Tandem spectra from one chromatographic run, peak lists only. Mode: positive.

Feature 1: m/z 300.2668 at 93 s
300.2706: 1.00
283.1772: 0.46
88.1142: 0.13
283.2178: 0.13
283.2663: 0.12
282.2722: 0.10
239.1398: 0.09
177.1113: 0.09
265.2124: 0.08
130.9373: 0.08
58.0670: 0.08
180.9769: 0.07
167.1465: 0.07
283.2527: 0.06
58.0760: 0.06
89.0630: 0.05
177.1618: 0.05
100.1133: 0.04

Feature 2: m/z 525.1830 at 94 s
525.1829: 1.00
367.1942: 0.14
184.0729: 0.06
185.0773: 0.03
523.5445: 0.02
255.9570: 0.02
191.0371: 0.02
508.3106: 0.01
186.0749: 0.01
377.0557: 0.01
465.1447: 0.01
349.0203: 0.01
508.3503: 0.01
231.0700: 0.01
187.0744: 0.01
308.9951: 0.01
476.1893: 0.01

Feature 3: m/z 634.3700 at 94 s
634.3615: 1.00
554.4606: 0.41
617.4218: 0.10
537.4297: 0.09
367.1971: 0.06
617.4456: 0.05
451.2837: 0.04
537.4512: 0.04
184.0723: 0.04
576.3348: 0.03
247.2047: 0.03
599.3278: 0.03
575.2765: 0.03
574.2546: 0.03
544.3100: 0.03
88.1156: 0.02
291.2268: 0.02
133.0838: 0.02

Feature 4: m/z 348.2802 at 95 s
348.2819: 1.00
331.0034: 0.40
176.9904: 0.19
98.9851: 0.18
331.2518: 0.17
88.1161: 0.12
313.2574: 0.08
313.2728: 0.08
174.9926: 0.08
276.9106: 0.07
331.1827: 0.06
265.1953: 0.05
254.9944: 0.05
113.0605: 0.05
228.9703: 0.05
313.2344: 0.04
265.1161: 0.04
252.9984: 0.04

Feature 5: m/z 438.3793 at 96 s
438.3765: 1.00
421.3469: 0.76
239.1557: 0.19
239.1429: 0.18
403.3293: 0.13
133.0856: 0.10
100.1157: 0.04
89.0600: 0.04
88.1133: 0.04
421.2977: 0.04
421.3199: 0.04
420.2294: 0.04
403.2429: 0.02
91.0575: 0.01

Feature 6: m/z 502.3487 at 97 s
502.3480: 1.00
443.2736: 0.31
405.3571: 0.11
485.3473: 0.10
359.1999: 0.06
104.1084: 0.05
399.2568: 0.05
459.2561: 0.03
422.3756: 0.03
319.2841: 0.02
161.0145: 0.02
195.1263: 0.01
441.3254: 0.01
131.0074: 0.01
177.1114: 0.01
367.1948: 0.01
313.2845: 0.01
165.0913: 0.01

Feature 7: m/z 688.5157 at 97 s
688.5228: 1.00
503.3073: 0.18
671.4991: 0.15
133.0833: 0.03
653.3714: 0.02
503.3357: 0.02
367.2151: 0.01
529.3517: 0.01
177.1092: 0.01
459.2699: 0.01
547.3510: 0.01

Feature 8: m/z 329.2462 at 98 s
98.9845: 1.00
329.2512: 0.84
174.9924: 0.54
253.0036: 0.37
176.9902: 0.28
250.9995: 0.16
187.1458: 0.09
88.1146: 0.09
312.2925: 0.08
157.0894: 0.07
312.1479: 0.07
59.0649: 0.06
193.1302: 0.05
293.1660: 0.05
159.1211: 0.05
157.1186: 0.05
270.1371: 0.05
233.1548: 0.04

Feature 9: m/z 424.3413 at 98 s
407.2527: 1.00
239.1480: 0.80
407.3344: 0.62
155.0091: 0.51
325.2846: 0.20
133.0835: 0.19
253.2587: 0.11
365.2648: 0.10
89.0620: 0.10
149.0206: 0.09
263.0032: 0.08
337.2219: 0.08
85.0285: 0.08
95.0872: 0.07
98.9818: 0.07
109.1000: 0.04
88.1138: 0.04
407.4837: 0.03

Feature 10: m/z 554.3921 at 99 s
496.3392: 1.00
554.3929: 0.15
413.3039: 0.13
184.0732: 0.11
478.3264: 0.05
413.2708: 0.03
492.2355: 0.02
431.1817: 0.02
493.2328: 0.02
104.1073: 0.01
457.2008: 0.01
494.1447: 0.01
494.7622: 0.01
450.2354: 0.01

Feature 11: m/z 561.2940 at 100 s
561.2932: 1.00
544.3904: 0.23
501.1821: 0.20
59.0626: 0.08
501.1262: 0.06
404.2254: 0.04
498.2551: 0.04
350.2740: 0.03
403.2184: 0.03
343.1978: 0.02
404.2422: 0.02
305.2445: 0.02
89.0596: 0.02
133.0875: 0.02
559.6479: 0.01
502.2368: 0.01
88.1132: 0.01
349.2722: 0.01

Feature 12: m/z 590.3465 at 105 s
590.3488: 1.00
88.1136: 0.17
510.4377: 0.11
532.3348: 0.07
493.4119: 0.06
530.1906: 0.04
510.4028: 0.03
528.1106: 0.03
573.4191: 0.03
531.2473: 0.02
291.2286: 0.02
502.2747: 0.02
133.0888: 0.02
530.1689: 0.02
573.3915: 0.02
530.2441: 0.01
531.2684: 0.01
473.2630: 0.01

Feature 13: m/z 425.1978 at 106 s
425.1983: 1.00
408.3434: 0.13
240.1515: 0.04
239.1488: 0.04
88.1110: 0.02
133.0853: 0.02
408.2823: 0.02
304.9153: 0.01
89.0587: 0.01
90.0647: 0.01
215.0294: 0.01
59.0626: 0.01
407.3400: 0.01
172.9810: 0.01
322.3080: 0.01
338.2166: 0.01
326.3000: 0.01
229.0471: 0.01

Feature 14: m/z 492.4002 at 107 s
475.2958: 1.00
363.1733: 0.79
419.2345: 0.52
307.1048: 0.35
492.3962: 0.31
102.1292: 0.26
251.0432: 0.16
88.1136: 0.10
349.2057: 0.07
363.2110: 0.06
343.1890: 0.06
328.2283: 0.05
450.2714: 0.04
475.1726: 0.02
473.7769: 0.02
59.0634: 0.02
409.2567: 0.02
210.0029: 0.02

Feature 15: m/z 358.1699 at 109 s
341.0944: 1.00
358.1705: 0.55
256.9642: 0.45
313.1534: 0.06
88.1132: 0.06
229.0406: 0.05
152.0595: 0.05
196.9168: 0.04
228.0965: 0.03
153.0679: 0.02
297.9892: 0.02
274.9771: 0.02
197.1031: 0.02
98.9768: 0.02
214.9500: 0.02
251.0466: 0.02
135.1034: 0.01
91.0580: 0.01

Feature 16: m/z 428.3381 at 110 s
271.1557: 1.00
88.1141: 0.77
102.1294: 0.61
411.3132: 0.43
368.1966: 0.32
100.1113: 0.31
121.0683: 0.25
165.0923: 0.21
383.3305: 0.20
85.0299: 0.20
343.1876: 0.19
299.1556: 0.15
369.2037: 0.12
331.3241: 0.11
327.2160: 0.11
89.0619: 0.11
384.1777: 0.09
59.0647: 0.08

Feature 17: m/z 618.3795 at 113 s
533.3369: 1.00
102.1277: 0.82
474.2665: 0.36
574.2117: 0.26
469.3559: 0.15
558.1606: 0.13
328.2748: 0.13
616.6984: 0.10
600.3591: 0.10
352.0692: 0.08
473.2534: 0.06
431.1877: 0.06
162.0533: 0.05
88.1085: 0.05
600.3245: 0.03
60.0898: 0.03
532.3420: 0.03
519.2510: 0.03

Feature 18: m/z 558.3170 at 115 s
417.2997: 1.00
558.3159: 0.68
462.9773: 0.02
540.3260: 0.02
475.0121: 0.02
358.3040: 0.02
444.9670: 0.02
498.2314: 0.01
541.3922: 0.01
475.0346: 0.01
121.0964: 0.01

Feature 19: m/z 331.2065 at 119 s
314.1490: 1.00
98.9854: 0.65
149.0243: 0.58
91.0551: 0.44
316.1889: 0.32
150.0276: 0.29
314.2986: 0.26
296.2250: 0.24
92.0576: 0.15
176.9875: 0.14
253.0050: 0.13
88.1150: 0.11
252.9859: 0.09
240.0710: 0.09
206.0932: 0.09
149.0437: 0.07
313.2611: 0.07
238.1347: 0.06

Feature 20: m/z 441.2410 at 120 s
441.2376: 1.00
88.1142: 0.13
383.3053: 0.10
367.1959: 0.06
59.0671: 0.03
367.1729: 0.02
59.0601: 0.01
230.9285: 0.01
298.9434: 0.01

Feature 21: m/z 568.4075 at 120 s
510.3546: 1.00
568.4078: 0.16
184.0731: 0.11
492.3427: 0.07
104.1086: 0.02

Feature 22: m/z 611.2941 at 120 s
611.2966: 1.00
510.3563: 0.74
104.1087: 0.09
549.2992: 0.08
184.0763: 0.08
425.3209: 0.06
511.3642: 0.05
548.2969: 0.05
445.1973: 0.04
426.3215: 0.03
492.3346: 0.02
549.2795: 0.02
549.3245: 0.02
453.1747: 0.02
552.2318: 0.02
548.3217: 0.02
510.3159: 0.02
493.2689: 0.02

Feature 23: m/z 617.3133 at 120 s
532.3375: 1.00
617.3121: 0.93
473.2643: 0.42
104.1098: 0.03
573.2000: 0.02
558.1583: 0.01
453.2273: 0.01
146.9821: 0.01
327.2929: 0.01

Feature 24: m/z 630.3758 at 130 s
630.3797: 1.00
531.2728: 0.17
589.3996: 0.10
100.1133: 0.05
119.0873: 0.05
397.2029: 0.04
489.3494: 0.03
532.3375: 0.03
263.1282: 0.03
411.1785: 0.02
374.1677: 0.02
373.1777: 0.02
612.3641: 0.01
535.0253: 0.01
489.3688: 0.01
547.0530: 0.01
374.1823: 0.01
570.3330: 0.01

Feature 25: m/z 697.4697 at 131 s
577.4258: 1.00
697.4714: 0.94
367.1949: 0.44
637.4254: 0.31
637.4899: 0.27
617.4432: 0.24
441.2304: 0.14
595.4290: 0.11
635.4417: 0.09
381.2358: 0.08
637.4583: 0.08
677.4757: 0.08
637.3563: 0.07
593.4114: 0.06
638.3546: 0.06
637.3069: 0.06
637.3850: 0.06
577.1225: 0.05

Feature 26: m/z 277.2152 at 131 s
277.2185: 1.00
157.0173: 0.30
98.9776: 0.21
217.1015: 0.15
156.9319: 0.13
235.1840: 0.13
221.1283: 0.11
235.1585: 0.09
217.0488: 0.09
217.0760: 0.08
159.0836: 0.06
159.1174: 0.05
146.1557: 0.05
240.9893: 0.02
235.1119: 0.02
58.0684: 0.02
217.0348: 0.02
133.1062: 0.01

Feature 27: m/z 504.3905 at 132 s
469.3522: 1.00
504.3870: 0.39
313.2781: 0.30
384.2365: 0.27
295.1983: 0.20
213.1126: 0.18
487.3590: 0.16
461.2540: 0.15
446.2180: 0.10
231.1245: 0.08
341.3026: 0.08
444.2636: 0.06
443.2490: 0.06
444.0948: 0.04
444.1123: 0.03
100.1144: 0.03
83.0844: 0.03
384.1771: 0.02

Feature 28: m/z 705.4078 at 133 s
664.3703: 1.00
705.4052: 0.76
585.3844: 0.19
295.2004: 0.12
645.4161: 0.09
427.2758: 0.08
645.3845: 0.07
389.1588: 0.05
407.1823: 0.04
585.3575: 0.04
525.2341: 0.03
449.0968: 0.03
184.0774: 0.03
664.4339: 0.03
59.0606: 0.02

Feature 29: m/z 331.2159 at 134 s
331.2140: 1.00
295.1926: 0.90
98.9862: 0.85
314.1469: 0.80
149.0225: 0.66
150.0279: 0.51
91.0546: 0.48
206.0872: 0.47
252.9998: 0.39
92.0587: 0.28
314.2513: 0.24
176.9851: 0.23
296.2228: 0.23
205.0895: 0.22
254.9978: 0.16
174.9942: 0.14
313.2856: 0.13
211.0290: 0.10

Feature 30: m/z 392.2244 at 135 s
310.1703: 1.00
149.0237: 0.59
150.0271: 0.35
392.2281: 0.23
351.1988: 0.20
308.1587: 0.11
167.0353: 0.09
314.9194: 0.08
280.1571: 0.08
320.9056: 0.08
279.1560: 0.06
271.9491: 0.04
296.8997: 0.04
328.1733: 0.04
331.9529: 0.03
168.0394: 0.03
267.0811: 0.03
262.1517: 0.03

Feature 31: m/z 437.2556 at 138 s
377.1980: 1.00
295.1953: 0.21
256.9626: 0.17
420.3177: 0.06
355.2228: 0.05
149.0225: 0.04
395.2070: 0.04
377.0592: 0.04
304.9043: 0.03
336.2194: 0.03
88.1130: 0.03
392.2889: 0.03
350.2182: 0.03
336.1828: 0.02
354.2167: 0.02
274.9642: 0.02
338.1852: 0.02
418.9220: 0.02

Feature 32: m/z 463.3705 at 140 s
463.3681: 1.00
403.2140: 0.83
88.1130: 0.17
428.3197: 0.04
403.0540: 0.03
430.0829: 0.03
59.0621: 0.03
430.0960: 0.03
84.0826: 0.03
386.2166: 0.03
342.0136: 0.02
341.0205: 0.02
321.2136: 0.02
446.1086: 0.02
147.0738: 0.02
227.1903: 0.01
446.2025: 0.01
419.2299: 0.01

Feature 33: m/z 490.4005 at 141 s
490.3942: 1.00
100.1125: 0.30
88.1136: 0.27
371.2392: 0.10
455.3318: 0.07
310.1672: 0.05
396.3882: 0.04
396.4043: 0.03
370.2325: 0.03
83.0872: 0.02
472.1388: 0.02
472.3320: 0.02
149.0210: 0.02
391.2870: 0.02
370.2060: 0.01
319.1855: 0.01
83.0973: 0.01
473.1483: 0.01

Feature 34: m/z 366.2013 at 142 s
279.0954: 1.00
366.1996: 0.47
88.1128: 0.40
201.0472: 0.15
282.1918: 0.08
349.2842: 0.07
306.2449: 0.06
306.2993: 0.06
349.2601: 0.04
348.3231: 0.04
331.9639: 0.04
181.0599: 0.04
100.1130: 0.03
223.1055: 0.03
349.2073: 0.03
324.1869: 0.03
306.1554: 0.02
348.9621: 0.02

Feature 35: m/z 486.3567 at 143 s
486.3538: 1.00
88.1133: 0.29
306.2345: 0.18
428.3939: 0.06
469.3264: 0.05
426.2552: 0.04
325.3252: 0.04
366.2550: 0.03
399.2346: 0.03
469.3439: 0.03
426.3091: 0.03
451.3734: 0.02
366.2849: 0.02
305.2440: 0.02
468.3670: 0.02
428.3588: 0.02
404.1922: 0.02
211.0634: 0.02

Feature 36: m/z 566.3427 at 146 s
566.3485: 1.00
425.3252: 0.68
548.3486: 0.08
184.0752: 0.07
506.2841: 0.03
436.3170: 0.03
522.1547: 0.03
341.3056: 0.03
100.1134: 0.02
436.3261: 0.01
530.1450: 0.01
549.1386: 0.01
321.2053: 0.01
506.1699: 0.01
506.2216: 0.01
88.1114: 0.01
549.1593: 0.01
159.0620: 0.01

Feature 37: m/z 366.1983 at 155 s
279.0925: 1.00
88.1132: 0.36
366.2008: 0.34
201.0499: 0.14
349.3054: 0.12
223.1115: 0.07
349.2451: 0.04
195.1268: 0.04
282.1712: 0.04
181.0671: 0.04
349.2697: 0.03
159.1226: 0.03
282.1922: 0.03
349.1950: 0.02
306.0319: 0.02
95.0889: 0.02
283.1414: 0.02
283.1912: 0.02

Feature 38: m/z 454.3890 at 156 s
454.3907: 1.00
413.2677: 0.22
437.3747: 0.04
85.0304: 0.02
339.2817: 0.02
100.1128: 0.02
394.1824: 0.01
436.3054: 0.01
419.3304: 0.01
437.3422: 0.01
271.9983: 0.01
88.1148: 0.01
410.2256: 0.01
102.1272: 0.01
394.2106: 0.01
263.0131: 0.01
395.3131: 0.01
240.1529: 0.01

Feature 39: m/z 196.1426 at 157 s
113.9508: 1.00
154.9767: 0.87
196.1430: 0.37
112.0502: 0.16
69.9621: 0.16
71.9410: 0.15
154.0985: 0.13
179.1005: 0.10
131.9610: 0.08
73.0294: 0.05
154.1387: 0.04
54.9410: 0.04
161.0959: 0.03
141.9559: 0.02
137.0649: 0.02
181.0971: 0.02
137.1079: 0.02
136.0679: 0.02

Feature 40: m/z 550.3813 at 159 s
550.3880: 1.00
184.0737: 0.10
532.3824: 0.07
430.2343: 0.06
392.2875: 0.05
490.1964: 0.03
104.1078: 0.03
532.3632: 0.02
490.2664: 0.02
221.0703: 0.02
369.1177: 0.01
159.0646: 0.01
125.0009: 0.01
506.2484: 0.01
59.0639: 0.01
102.1322: 0.01

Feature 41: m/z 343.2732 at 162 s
59.0625: 1.00
284.2675: 0.70
343.2715: 0.62
256.1602: 0.23
163.0738: 0.17
283.2609: 0.16
326.3177: 0.13
88.1125: 0.12
256.2032: 0.11
127.0866: 0.07
241.9906: 0.07
326.2689: 0.06
248.2459: 0.04
240.2282: 0.04
326.1861: 0.04
285.2172: 0.04
57.0711: 0.04
89.1196: 0.03

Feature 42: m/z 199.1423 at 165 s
199.1450: 1.00
157.9728: 0.38
157.0953: 0.36
98.9760: 0.33
180.9806: 0.12
98.9631: 0.12
138.9685: 0.10
116.9481: 0.09
158.0124: 0.08
115.0258: 0.08
115.0516: 0.06
97.9910: 0.06
57.9376: 0.06
114.0253: 0.05
140.0019: 0.05
112.0788: 0.05
75.9502: 0.04
129.0977: 0.04

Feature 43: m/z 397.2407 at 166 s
397.2448: 1.00
256.9609: 0.06
88.1120: 0.04
276.9299: 0.03
337.2884: 0.02
337.3067: 0.02
89.1182: 0.02
337.2628: 0.02
216.9480: 0.02
285.1555: 0.02
336.9526: 0.02
310.2004: 0.02
309.3012: 0.02
173.0424: 0.02
153.0188: 0.01
59.0631: 0.01
102.1263: 0.01
352.3224: 0.01

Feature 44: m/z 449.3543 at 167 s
59.0637: 1.00
88.1113: 0.07
368.3376: 0.07
207.1050: 0.05
431.1514: 0.05
389.2440: 0.04
376.3075: 0.04
376.3230: 0.04
100.1137: 0.03
59.0849: 0.03
366.2196: 0.03
350.3435: 0.03
310.2663: 0.03
308.1667: 0.03
102.1270: 0.02
413.2644: 0.02
388.8821: 0.01
328.8966: 0.01

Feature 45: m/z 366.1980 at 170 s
279.0907: 1.00
88.1131: 0.45
366.2006: 0.30
201.0436: 0.10
349.2951: 0.08
223.1087: 0.08
324.1742: 0.05
279.1748: 0.04
283.1735: 0.03
282.1801: 0.03
324.2097: 0.03
223.0724: 0.03
265.1249: 0.03
181.0563: 0.02
266.1179: 0.02
331.9481: 0.02
201.9540: 0.02
331.1758: 0.02

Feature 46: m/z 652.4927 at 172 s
652.5002: 1.00
309.2783: 0.54
635.4766: 0.17
467.3410: 0.02
133.0847: 0.01
177.1172: 0.01
441.3540: 0.01
590.8338: 0.01
89.0640: 0.01
265.1540: 0.01
650.4209: 0.01
353.2996: 0.01
335.2902: 0.01
592.1674: 0.01
592.2739: 0.01
589.2687: 0.01
184.0704: 0.01
308.3101: 0.01

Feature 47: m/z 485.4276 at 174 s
485.4299: 1.00
100.1130: 0.34
324.2292: 0.10
88.1143: 0.07
425.2788: 0.06
412.2796: 0.04
283.2174: 0.03
267.1390: 0.03
424.9958: 0.03
364.9796: 0.03
468.3143: 0.02
83.0831: 0.02
425.2162: 0.02
59.0682: 0.01
83.0908: 0.01
173.0759: 0.01

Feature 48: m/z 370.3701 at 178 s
88.1135: 1.00
370.3655: 0.39
353.3403: 0.11
352.3200: 0.04
329.2426: 0.03
311.2854: 0.03
100.1137: 0.03
353.3120: 0.03
102.1292: 0.02
59.0640: 0.02
325.2807: 0.02
310.2240: 0.02
353.2917: 0.02
353.1408: 0.02
353.2295: 0.02
310.2787: 0.02
243.1581: 0.01
335.3433: 0.01

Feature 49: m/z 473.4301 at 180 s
473.4300: 1.00
88.1131: 0.92
413.2663: 0.03
88.0769: 0.02
413.2179: 0.01

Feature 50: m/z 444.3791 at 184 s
444.3787: 1.00
324.2298: 0.53
59.0633: 0.32
323.2253: 0.17
310.2143: 0.15
100.1130: 0.12
384.2516: 0.11
384.2838: 0.06
309.2088: 0.05
427.3054: 0.05
315.1779: 0.04
426.3788: 0.03
427.3824: 0.03
185.1160: 0.02
383.2541: 0.02
342.2420: 0.02
311.2997: 0.01
83.0873: 0.01

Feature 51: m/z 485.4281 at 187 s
324.2281: 1.00
323.2242: 0.49
384.2510: 0.24
485.4282: 0.11
425.3189: 0.08
365.2605: 0.07
307.2513: 0.07
383.2461: 0.05
365.2951: 0.05
425.2740: 0.04
100.1116: 0.04
425.3523: 0.03
342.2398: 0.03
341.2318: 0.02
343.1928: 0.02
425.2243: 0.02
444.2729: 0.02
427.2867: 0.02

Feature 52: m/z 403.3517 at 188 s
59.0640: 1.00
228.2005: 0.23
386.2999: 0.21
211.1683: 0.17
81.0711: 0.16
193.1563: 0.15
83.0863: 0.13
95.0922: 0.13
131.0895: 0.12
209.1484: 0.12
209.1794: 0.10
320.1837: 0.10
307.2449: 0.09
163.1499: 0.09
244.1973: 0.08
228.2179: 0.08
368.3226: 0.08
325.2235: 0.07

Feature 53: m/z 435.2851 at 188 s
435.2869: 1.00
352.1960: 0.16
165.0319: 0.11
354.3186: 0.07
373.2849: 0.06
127.0154: 0.05
418.2221: 0.04
418.3318: 0.04
417.3335: 0.04
400.2721: 0.04
400.3286: 0.04
88.1149: 0.03
198.1296: 0.03
109.0015: 0.03
351.3103: 0.03
59.0611: 0.03
225.1039: 0.02
127.0878: 0.02

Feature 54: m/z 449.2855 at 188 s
367.2822: 1.00
59.0633: 0.85
449.2823: 0.61
389.2605: 0.55
376.3225: 0.17
402.3998: 0.10
315.2281: 0.08
104.9930: 0.07
407.2567: 0.05
389.3351: 0.04
379.9102: 0.04
348.3260: 0.04
137.0815: 0.03
414.3244: 0.03
376.3546: 0.03
123.1208: 0.01
411.2433: 0.01
331.2216: 0.01

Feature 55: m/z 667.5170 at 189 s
667.5165: 1.00
323.2247: 0.26
607.4935: 0.23
309.2078: 0.23
383.2447: 0.04
341.2360: 0.01
327.2207: 0.01
649.5115: 0.01
415.2728: 0.01

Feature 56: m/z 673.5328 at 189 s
329.2424: 1.00
673.5298: 0.73
367.2820: 0.19
613.4997: 0.16
389.2623: 0.06
631.5082: 0.02
315.2277: 0.01

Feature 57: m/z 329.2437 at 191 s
329.2422: 1.00
98.9847: 0.10
174.9914: 0.05
176.9878: 0.04
252.9969: 0.03
294.2016: 0.02
250.9989: 0.02
312.1456: 0.01
312.2993: 0.01
59.0626: 0.01
221.1049: 0.01

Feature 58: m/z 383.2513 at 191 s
323.2256: 1.00
383.2545: 0.26
341.2343: 0.03

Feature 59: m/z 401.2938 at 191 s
323.2253: 1.00
312.2982: 0.38
272.1531: 0.26
88.1112: 0.24
401.2907: 0.23
311.2934: 0.23
383.3403: 0.17
365.3161: 0.16
383.2436: 0.13
383.3218: 0.13
341.0872: 0.10
230.1101: 0.08
384.1836: 0.08
341.1060: 0.07
291.2795: 0.07
197.0782: 0.06
100.1163: 0.05
384.2569: 0.05

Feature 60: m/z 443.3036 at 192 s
323.2265: 1.00
309.2101: 0.28
383.2474: 0.23
425.3742: 0.11
341.2384: 0.04
256.2641: 0.02
322.3137: 0.02
123.1181: 0.01
322.2144: 0.01

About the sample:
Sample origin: Mus musculus
Health: control
Enos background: +/+
Genotype: db/m
Material: retina
Data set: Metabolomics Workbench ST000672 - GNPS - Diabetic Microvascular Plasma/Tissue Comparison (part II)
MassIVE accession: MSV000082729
